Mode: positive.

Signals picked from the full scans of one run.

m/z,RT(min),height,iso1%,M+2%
512.509,17.16,8.7e1,-,-
572.505,17.16,7.2e1,-,-
491.418,17.16,2.7e1,-,-
667.646,17.17,8.9e1,-,-
561.516,17.17,7.9e1,-,-
537.520,17.17,7.4e1,-,-
679.677,17.17,7.0e1,-,-
641.573,17.17,5.9e1,-,-
494.470,17.17,5.4e1,-,-
752.515,17.17,4.9e1,-,-
710.503,17.17,4.1e1,-,-
136.025,17.17,2.7e1,-,-
600.551,17.17,8.7e1,-,-
671.623,17.17,8.5e1,-,-
484.484,17.17,5.5e1,-,-
129.992,17.17,4.2e1,-,-
768.718,17.17,3.3e1,-,-
605.875,17.17,2.8e1,-,-
780.697,17.17,2.4e1,-,-
774.541,17.17,2.3e1,-,-
643.589,17.18,8.4e1,-,-
696.487,17.18,6.6e1,-,-
511.492,17.18,4.9e1,-,-
466.426,17.18,4.7e1,-,-
355.281,17.18,4.6e1,-,-
103.957,17.18,3.0e1,-,-
706.723,17.19,8.6e1,-,-
520.483,17.20,8.6e1,-,-
555.554,17.21,6.5e1,-,-
641.558,17.21,6.1e1,-,-
544.490,17.21,5.0e1,-,-
543.466,17.21,3.5e1,-,-
611.592,17.22,8.8e1,-,-
766.760,17.22,3.0e1,-,-
464.417,17.22,3.0e1,-,-
462.382,17.22,2.2e1,-,-
487.356,17.23,6.8e1,-,-
571.476,17.23,4.4e1,-,-
197.985,17.23,2.1e1,-,-
589.540,17.23,9.2e1,-,-
